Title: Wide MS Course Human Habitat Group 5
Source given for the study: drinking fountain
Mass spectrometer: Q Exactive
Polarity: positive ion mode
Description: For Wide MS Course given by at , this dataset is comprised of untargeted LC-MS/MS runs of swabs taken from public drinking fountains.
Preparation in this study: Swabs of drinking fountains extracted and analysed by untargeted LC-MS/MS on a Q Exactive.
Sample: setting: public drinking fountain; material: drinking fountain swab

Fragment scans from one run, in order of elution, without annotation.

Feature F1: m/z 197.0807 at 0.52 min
High (>40%): 137.0596,140.0467,197.0786
Mid (10-40%): 95.0495,99.0444,109.0650,135.0804,139.0754,151.0390,155.0701,173.0121,179.0700,181.0849,191.0225

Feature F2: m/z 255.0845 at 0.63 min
High (>40%): 255.0875
Mid (10-40%): 84.9603,95.0496,97.0660,99.0445,109.0650,113.9651,140.0682,165.0916,180.0379,187.0047,215.0620,237.0737,239.0935

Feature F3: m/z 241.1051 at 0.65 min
High (>40%): 241.1046
Low (<10%): 83.0496,95.0496,99.0444,109.0651,123.0806,124.9661,150.9812,155.0927,165.0913,179.0700,181.0491,195.1252,223.0948

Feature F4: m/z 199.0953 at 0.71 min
High (>40%): 95.0496,99.0444,139.0753,140.0468,181.0857,199.0942
Mid (10-40%): 93.0703,109.0651,111.0807,123.0443,135.0804,153.0909,155.0701,163.0752

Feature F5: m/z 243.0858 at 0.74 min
High (>40%): 84.9603,95.0495,99.0445,109.0652,123.0807,125.0964,127.0757,155.0699,157.0173,165.0914,175.0279,179.0703,181.0493,243.0847

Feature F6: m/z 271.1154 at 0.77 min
High (>40%): 271.1150
Mid (10-40%): 167.0701,229.0155,231.0313,239.0882,247.0264
Low (<10%): 99.0456,112.0882,200.0155,201.0232,213.0217,215.0614,249.0417,253.1081

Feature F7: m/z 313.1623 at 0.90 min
High (>40%): 149.0597,313.1667
Mid (10-40%): 105.0338,183.0991
Low (<10%): 95.0503,125.0974,143.1081,151.0407,199.0664,217.0743,255.1238,267.0522,297.1328,297.1605

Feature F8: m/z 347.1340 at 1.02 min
High (>40%): 151.0776,223.0483
Mid (10-40%): 85.0299,86.0980,107.0873,125.0980,132.1039,143.1087,144.0677,189.0901,205.0853,215.0398,217.0816,295.1079

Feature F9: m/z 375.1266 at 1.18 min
High (>40%): 375.1254
Mid (10-40%): 102.0916,313.1313
Low (<10%): 86.0977,109.0662,123.0457,123.0816,137.0611,140.0694,151.0402,215.0627,217.0842,231.0847,329.1064

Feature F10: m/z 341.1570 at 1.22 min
High (>40%): 163.0752,181.0494,341.1566
Mid (10-40%): 105.0337,181.0833
Low (<10%): 95.0504,97.0298,104.1081,140.0697,173.0939,182.0887,183.1016,184.0753,323.1517

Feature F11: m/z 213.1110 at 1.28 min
High (>40%): 169.0858,195.1014,213.1098
Mid (10-40%): 95.0495,107.0858,109.0651,111.0807,123.0805,135.0805,149.0961,151.0753,153.0910,167.0700,177.0911

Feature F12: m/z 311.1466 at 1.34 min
High (>40%): 151.0388
Mid (10-40%): 267.1245
Low (<10%): 81.0349,85.0298,97.0660,99.0455,121.0664,125.0613,169.0522,281.1041,293.1427,295.0864,295.1212,295.1568

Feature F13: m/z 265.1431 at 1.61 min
High (>40%): 119.0857,135.0804,147.0803,175.0753,187.1116,203.1064,247.1326,265.1469
Mid (10-40%): 95.0495,159.1167,161.0959,165.0909,175.1116,201.1272

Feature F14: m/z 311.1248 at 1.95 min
High (>40%): 211.0752
Mid (10-40%): 151.0390,212.0785,225.0910,253.0856
Low (<10%): 95.0494,183.0828,249.0905,251.1066,254.0891,257.0954,269.1166,275.1061,293.1205

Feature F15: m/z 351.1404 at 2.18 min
High (>40%): 93.0712,95.0496,99.0444,107.0860,109.0652,123.0443,123.0808,125.0961,137.0612,250.0818,293.1406,333.1724,335.1494,335.1889

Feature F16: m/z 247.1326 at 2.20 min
High (>40%): 123.0806,131.0856,145.1012,189.0909,199.1116,247.1363
Mid (10-40%): 95.0496,99.0445,119.0856,159.0805,169.0880,171.1166,173.0960,191.1065

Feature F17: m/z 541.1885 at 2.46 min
High (>40%): 181.0494
Mid (10-40%): 182.0528,219.1013
Low (<10%): 181.0878,189.0910,199.0599,209.0807,220.1048,223.0962,261.1122,289.1066,307.1174,331.1536,343.1021

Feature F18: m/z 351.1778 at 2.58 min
High (>40%): 351.1830
Low (<10%): 93.0703,95.0496,99.0444,107.0859,109.0650,123.0806,125.0961,133.1011,149.0961,165.0910,293.1405,333.1721,335.1884

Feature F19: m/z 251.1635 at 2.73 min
High (>40%): 85.0653,93.0703,99.0444,109.0651,111.0807,123.0806,125.0962,133.1012,151.1117,169.1222,175.1116,233.1532,251.1674
Mid (10-40%): 107.0858

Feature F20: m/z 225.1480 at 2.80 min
High (>40%): 207.1378,225.1463
Mid (10-40%): 99.0444,107.0858,109.1015,123.0806,137.0961,149.0960,167.1065,189.1272,208.1414
Low (<10%): 121.1013,125.0961,189.0910

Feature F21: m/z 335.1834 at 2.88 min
High (>40%): 95.0496,99.0445,107.0858,109.0650,123.0805,125.0962,135.0804,181.1220,191.1065,207.1376,225.1518,227.1273,277.1458,283.1534

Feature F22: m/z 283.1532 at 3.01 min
High (>40%): 99.0444,205.1221,223.1326,247.1325,265.1429,283.1516
Mid (10-40%): 95.0495,95.0859,97.0652,101.0600,121.0285,137.0960,155.1064,231.1376

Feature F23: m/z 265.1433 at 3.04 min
High (>40%): 265.1418
Mid (10-40%): 93.0703,95.0495,99.0444,109.0651,119.0857,123.0805,145.1011,191.1065,205.1221,209.1172,231.1374,247.1326,249.1520

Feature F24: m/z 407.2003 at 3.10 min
High (>40%): 407.2019
Low (<10%): 95.0496,95.0860,99.0445,107.0858,109.0650,123.0806,125.0962,127.0754,135.0806,251.1252,257.0439,389.1917,391.2085

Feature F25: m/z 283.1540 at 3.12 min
High (>40%): 99.0445,101.0601,107.0495,163.1117,183.1015,205.1222,223.1327,247.1327,265.1431,283.1515
Mid (10-40%): 95.0859,109.0651,137.0961,165.0909

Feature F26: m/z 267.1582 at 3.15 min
High (>40%): 267.1564
Mid (10-40%): 81.0705,99.0444,105.0339,123.0806,123.1169,151.0753,152.0833,166.0624,183.1015,191.1066,209.1171,233.1534,249.1518

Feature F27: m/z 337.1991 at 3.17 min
High (>40%): 337.1978
Low (<10%): 95.0496,95.0860,99.0444,107.0858,109.0651,111.0807,123.0806,125.0961,135.0803,149.0960,153.0908,165.0907,319.1942

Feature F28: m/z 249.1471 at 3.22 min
High (>40%): 249.1503
Mid (10-40%): 85.0653,93.0703,99.0444,105.0702,107.0859,109.0651,121.0649,131.0856,133.1011,135.0804,145.1011,191.1065,233.1535

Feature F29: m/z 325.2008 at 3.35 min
High (>40%): 83.0497,93.0704,95.0860,97.0652,99.0444,107.0858,109.0651,123.0806,125.0962,127.1118,133.1012,135.0805,209.1533,325.2039

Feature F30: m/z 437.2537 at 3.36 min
High (>40%): 437.2514
Low (<10%): 93.0703,95.0496,95.0859,99.0444,107.0858,109.0650,111.0807,123.0806,125.0961,149.0961,245.1417,393.2253,419.2434

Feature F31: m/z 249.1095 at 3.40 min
High (>40%): 81.0704,85.0653,93.0703,99.0443,105.0702,107.0858,109.0650,121.0649,121.1013,123.0806,145.1010,149.0961,175.1116,233.1534

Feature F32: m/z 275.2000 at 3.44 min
High (>40%): 81.0704,95.0860,107.0858,109.1015,119.0857,121.1013,133.1013,147.1167,149.0961,176.0466,189.1273
Mid (10-40%): 93.0703,109.0652,145.1012

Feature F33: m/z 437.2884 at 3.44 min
High (>40%): 437.2939
Low (<10%): 81.0704,93.0703,95.0496,95.0860,99.0445,107.0858,109.0650,111.0807,123.0806,125.0962,149.0960,153.0907,419.2857

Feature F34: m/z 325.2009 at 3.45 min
High (>40%): 83.0497,86.0969,91.0547,93.0703,95.0859,97.0652,99.0444,107.0858,109.0650,123.0805,125.0961,183.1015,267.1588,325.2032

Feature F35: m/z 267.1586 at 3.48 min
High (>40%): 85.0653,93.0703,95.0859,99.0444,107.0858,109.0650,121.1013,123.0805,181.1221,209.1171,249.1519,267.1612
Mid (10-40%): 97.0652,191.1064

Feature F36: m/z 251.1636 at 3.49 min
High (>40%): 93.0703,251.1622
Mid (10-40%): 81.0704,85.0653,99.0444,107.0858,109.0650,109.1014,123.0806,125.0961,133.1011,147.1166,151.1115,247.0849

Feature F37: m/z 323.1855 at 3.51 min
High (>40%): 135.0805,323.1880
Mid (10-40%): 83.0497,93.0703,95.0495,95.0859,99.0444,107.0859,109.0650,123.0805,125.0961,149.0960,153.0909,305.1790

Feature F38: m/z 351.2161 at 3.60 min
High (>40%): 351.2201
Mid (10-40%): 93.0703,95.0859,99.0444,107.0858,149.0959,183.1014,209.1201,293.1737,333.2110
Low (<10%): 109.0651,121.1012,123.0804,125.0961

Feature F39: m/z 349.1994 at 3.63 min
High (>40%): 349.1982
Low (<10%): 93.0703,99.0444,107.0858,109.0650,123.0805,125.0961,133.0625,149.0959,175.0728,183.1016,209.1166,293.1736,333.2112

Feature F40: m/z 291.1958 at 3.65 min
High (>40%): 95.0859,99.0444,107.0858,109.0651,119.0857,123.0805,125.0962,135.0804,149.0960,273.1876,275.2048,291.2000
Mid (10-40%): 81.0704,93.0703

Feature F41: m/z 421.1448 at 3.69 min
High (>40%): 421.1450
Low (<10%): 81.0704,93.0702,95.0505,95.0859,99.0444,107.0857,109.0649,123.0437,123.0805,125.0960,135.0804,167.0702,229.1466

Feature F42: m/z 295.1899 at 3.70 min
High (>40%): 93.0703,95.0859,99.0444,99.0808,107.0858,109.0650,123.0805,125.0961,127.0753,153.0908,167.1064,209.1170,277.1837,295.1931

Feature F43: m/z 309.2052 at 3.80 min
High (>40%): 93.0703,95.0859,99.0444,107.0858,109.0650,109.1014,121.1013,123.0805,125.0961,127.1118,167.0702,205.1220,291.1943,309.2087

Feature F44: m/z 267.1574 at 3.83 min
High (>40%): 267.1565
Mid (10-40%): 81.0704,85.0653,93.0703,95.0859,99.0444,107.0858,109.0651,111.0807,121.1013,123.0805,149.0959,209.1170,249.1519

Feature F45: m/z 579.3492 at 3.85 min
High (>40%): 579.3519
Low (<10%): 93.0703,95.0495,95.0859,107.0858,109.0651,123.0806,125.0962,167.0702,191.0702,463.2672,465.2832,521.3091,561.3438

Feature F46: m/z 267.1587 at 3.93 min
High (>40%): 99.0444,209.1169,249.1519,267.1612
Mid (10-40%): 81.0705,85.0653,93.0703,95.0860,107.0858,121.1014,123.0806,125.0962,191.1064,231.1376

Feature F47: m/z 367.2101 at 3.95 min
High (>40%): 99.0444,367.2148
Mid (10-40%): 93.0704,95.0495,95.0860,107.0858,109.0650,109.1016,123.0806,125.0962,135.0803,149.0960,275.2006,349.2006

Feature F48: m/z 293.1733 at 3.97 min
High (>40%): 93.0703,95.0859,99.0444,107.0858,123.0805,293.1770
Mid (10-40%): 81.0704,105.0702,109.1014,127.1118,133.1012,147.1167,149.0960,275.2046

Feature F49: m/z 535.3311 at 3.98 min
High (>40%): 535.3285
Low (<10%): 93.0703,107.0858,109.0651,123.0807,125.0963,137.0598,251.1256,309.1669,335.1824,379.2085,419.2427,477.2848,517.3192

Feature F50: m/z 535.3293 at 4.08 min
High (>40%): 535.3282
Low (<10%): 81.0704,95.0860,99.0444,107.0858,109.0651,125.0962,137.0597,149.0959,335.1824,393.2263,419.2437,477.2828,517.3192

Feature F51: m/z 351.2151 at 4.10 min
High (>40%): 351.2139
Low (<10%): 81.0704,93.0703,95.0859,99.0444,107.0858,109.0650,109.1013,121.1012,123.0805,125.0961,133.1013,151.1115,333.2100

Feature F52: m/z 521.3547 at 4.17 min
High (>40%): 521.3521
Low (<10%): 81.0704,93.0703,95.0495,95.0860,99.0444,107.0858,109.1013,123.0418,123.0806,125.0962,143.1065,227.1271,463.2021

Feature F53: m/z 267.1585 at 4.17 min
High (>40%): 81.0704,85.0653,93.0703,95.0859,99.0444,99.0808,107.0858,109.0651,109.1014,121.1012,209.1169,231.1376,249.1522,267.1618

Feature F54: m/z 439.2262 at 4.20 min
High (>40%): 439.2278
Mid (10-40%): 81.0704,93.0703,95.0495,95.0859,99.0444,107.0857,109.0650,125.0961,149.0960,213.1150,227.1270
Low (<10%): 109.1015,121.1012

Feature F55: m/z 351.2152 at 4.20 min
High (>40%): 351.2141
Mid (10-40%): 93.0703,107.0859
Low (<10%): 81.0704,95.0860,99.0444,109.0651,109.1015,111.0807,119.0858,123.0805,125.0962,149.0962,333.2107

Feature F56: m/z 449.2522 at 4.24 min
High (>40%): 449.2578
Mid (10-40%): 95.0859,99.0444,107.0858,125.0962,193.1204,227.1270
Low (<10%): 81.0704,93.0703,95.0495,109.0651,123.0805,189.1145,245.1417

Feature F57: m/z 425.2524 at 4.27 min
High (>40%): 425.2546
Mid (10-40%): 81.0705,93.0703,95.0859,99.0444,107.0858,109.0651,125.0962,163.0751,163.1116,177.0545,227.1274,275.1274,357.0968

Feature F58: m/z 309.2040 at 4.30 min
High (>40%): 93.0703,95.0859,99.0444,99.0807,107.0858,109.1014,119.0856,123.0805,125.0961,155.1064,193.1221,275.2048,291.1945,293.2155

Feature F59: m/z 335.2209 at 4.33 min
High (>40%): 335.2246
Low (<10%): 81.0704,93.0703,95.0859,99.0444,107.0858,109.0649,119.0857,121.1012,123.0805,125.0962,149.0961,151.1116,317.2148

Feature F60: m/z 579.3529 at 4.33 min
High (>40%): 579.3522
Mid (10-40%): 107.0858,125.0961,363.2143,437.2502,463.2670,521.3086
Low (<10%): 93.0702,95.0859,99.0445,109.0651,184.0733,213.1115,227.1272

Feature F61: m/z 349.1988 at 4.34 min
High (>40%): 349.1984
Mid (10-40%): 81.0714,93.0715,95.0872,99.0457,99.0821,107.0872,109.0665,113.0615,119.0872,123.0822,125.0980,135.0824,333.2116

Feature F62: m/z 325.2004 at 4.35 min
High (>40%): 81.0704,93.0704,95.0859,99.0444,99.0808,107.0858,109.0651,109.1014,123.0806,125.0961,135.0804,153.0910,154.1224,325.2042

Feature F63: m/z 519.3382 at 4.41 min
High (>40%): 519.3354
Low (<10%): 81.0704,93.0703,95.0860,99.0444,107.0859,109.0650,109.1016,119.0858,123.0807,125.0962,149.0962,461.2949,501.3271

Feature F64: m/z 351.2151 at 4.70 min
High (>40%): 351.2140
Mid (10-40%): 81.0704,93.0703,95.0860,107.0858
Low (<10%): 99.0445,99.0809,109.1015,119.0871,121.1014,123.0805,125.0962,133.1028,291.1930

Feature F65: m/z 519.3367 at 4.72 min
High (>40%): 519.3336
Low (<10%): 81.0704,93.0702,95.0496,95.0860,107.0858,109.0650,109.1015,111.0807,121.1012,123.0805,125.0963,133.1012,149.0959

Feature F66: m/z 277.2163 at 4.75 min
High (>40%): 81.0704,93.0703,95.0859,105.0702,107.0858,109.0650,109.1014,119.0856,121.1013,133.1011,135.1169,151.1116,277.2202
Mid (10-40%): 91.0547

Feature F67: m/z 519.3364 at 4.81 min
High (>40%): 519.3333
Low (<10%): 81.0705,93.0703,95.0495,95.0860,107.0859,109.0652,109.1015,121.1013,123.0806,125.0961,133.1012,149.0959,461.2885

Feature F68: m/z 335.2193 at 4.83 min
High (>40%): 335.2188
Low (<10%): 81.0705,85.0654,93.0703,95.0860,99.0808,105.0702,107.0859,109.0651,109.1015,121.1014,123.0806,125.0961,151.1118

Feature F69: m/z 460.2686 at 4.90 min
High (>40%): 119.0857
Mid (10-40%): 120.0890,135.0804
Low (<10%): 97.1016,107.0858,125.0961,129.0547,136.0836,189.1122,227.1273,245.1378,281.1380,415.2108,443.2638

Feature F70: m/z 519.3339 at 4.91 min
High (>40%): 519.3322
Low (<10%): 81.0704,93.0703,95.0859,107.0859,109.1014,119.0857,121.1014,125.0962,133.1013,137.0597,149.0960,184.0733,227.1268

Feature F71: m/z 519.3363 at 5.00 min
High (>40%): 519.3329
Mid (10-40%): 107.0858
Low (<10%): 81.0705,93.0704,95.0859,97.1016,109.0651,109.1015,121.1013,123.0806,125.0962,133.1012,149.0961,317.1721

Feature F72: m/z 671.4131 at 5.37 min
High (>40%): 81.0704,83.0861,89.0602,93.0703,95.0859,107.0858,109.1015,119.0857,121.1013,125.0962,133.0860,133.1012,137.1325,149.0960

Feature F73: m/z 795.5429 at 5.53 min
High (>40%): 795.5430
Low (<10%): 795.4022

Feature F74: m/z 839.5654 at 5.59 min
High (>40%): 839.5690
Low (<10%): 81.0705,93.0703,95.0860,97.1015,105.0704,107.0858,109.0652,109.1015,119.0857,121.1014,125.0962,133.1012,184.0732

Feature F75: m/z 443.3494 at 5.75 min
High (>40%): 81.0704,83.0861,85.1017,93.0703,95.0859,97.1015,107.0858,109.1014,121.1014,133.1012,135.1169,145.1011,239.1791,425.3389

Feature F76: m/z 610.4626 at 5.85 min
High (>40%): 81.0704,85.0766,93.0703,95.0860,107.0859,109.1015,119.0859,121.1014,133.1011,149.0962,151.1137,167.1066,183.1016,195.1015

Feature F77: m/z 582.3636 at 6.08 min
High (>40%): 457.3494
Mid (10-40%): 89.0602,458.3527,501.3756,502.3788
Low (<10%): 85.1017,95.0860,111.0809,133.0859,177.1123,457.2605,457.2888,459.3553,503.3823

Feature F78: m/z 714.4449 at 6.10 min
High (>40%): 589.4280,590.4314
Mid (10-40%): 633.4545,634.4576
Low (<10%): 85.0766,89.0602,591.4346,635.4604

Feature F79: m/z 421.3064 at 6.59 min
High (>40%): 421.3083
Mid (10-40%): 180.9895,365.2471
Low (<10%): 81.0709,89.0610,95.0867,109.1026,152.9968,162.9812,237.0553,309.1847,310.1917,357.2127,366.2513

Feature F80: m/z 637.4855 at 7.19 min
High (>40%): 233.1898,619.4709,620.4756
Mid (10-40%): 177.1297,191.1074,295.1740,349.2218,395.2246,433.2814,563.4086,564.4230
Low (<10%): 234.1961,273.1871,451.2906

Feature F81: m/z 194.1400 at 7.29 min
High (>40%): 85.0766,97.0765,110.0716,111.0919,112.0873,135.0442,136.0868,149.0821,153.1133,177.1133,194.1427
Mid (10-40%): 138.1024,151.0976,152.1202

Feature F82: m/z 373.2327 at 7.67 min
High (>40%): 90.9771,327.2270
Mid (10-40%): 328.2305,373.2371
Low (<10%): 80.9487,122.8428,327.1920

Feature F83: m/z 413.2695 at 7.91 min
High (>40%): 149.0596,413.2662
Mid (10-40%): 105.0338,239.0030,283.0308,301.1465,317.0631
Low (<10%): 124.0887,212.9867,265.0181,310.8504,333.0932,344.8019,374.1213

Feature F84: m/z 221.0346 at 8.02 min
High (>40%): 198.0185
Mid (10-40%): 90.9771,119.0507,154.0287,178.1252,200.0165
Low (<10%): 111.9699,139.9650,153.9823,157.9739,163.0406,198.9797,199.0248,221.0377

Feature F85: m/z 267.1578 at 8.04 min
High (>40%): 216.8908,244.8859,267.1566
Mid (10-40%): 99.0454,209.1174,220.9092,234.9012,243.8940,245.8910,249.1474
Low (<10%): 95.0866,189.1293,220.8873,231.1405

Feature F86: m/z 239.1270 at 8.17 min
High (>40%): 89.0602,105.0339,163.0751,194.9433,217.9594,239.1261
Mid (10-40%): 84.9606,95.0868,133.0874,155.9758,195.1252,198.0199,200.0196,216.8940

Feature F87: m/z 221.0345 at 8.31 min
High (>40%): 198.0185
Mid (10-40%): 200.0167
Low (<10%): 90.9772,119.0493,154.0287,156.0288,163.0401,178.1225,199.0224,221.0346

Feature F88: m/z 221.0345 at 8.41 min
High (>40%): 198.0185
Mid (10-40%): 200.0165
Low (<10%): 90.9771,119.0491,154.0290,156.0289,163.0399,178.1224,199.0229,221.0345

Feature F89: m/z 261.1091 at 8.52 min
High (>40%): 261.1084
Mid (10-40%): 237.9082
Low (<10%): 79.0312,81.0711,84.9608,95.0505,110.9722,118.0873,137.0967,149.0246

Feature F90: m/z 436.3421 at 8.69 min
High (>40%): 149.0233
Mid (10-40%): 150.0284,167.0359
Low (<10%): 124.8448,153.0876,161.8911,202.2248,282.0704,323.2368,347.8221,354.8504,403.2977

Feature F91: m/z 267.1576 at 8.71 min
High (>40%): 244.8857,267.1563
Mid (10-40%): 99.0454,167.1087,209.1201,216.8906,234.9049,249.1517
Low (<10%): 95.0866,109.0661,125.0611,127.0765,197.0139,245.8902

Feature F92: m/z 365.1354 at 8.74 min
High (>40%): 90.9779
Mid (10-40%): 90.9728,220.9377,250.1657,309.9930

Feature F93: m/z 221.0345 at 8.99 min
High (>40%): 198.0185
Mid (10-40%): 90.9772,200.0167
Low (<10%): 119.0494,154.0287,163.0409,163.1137,174.9870,178.1226,199.0247,221.0342
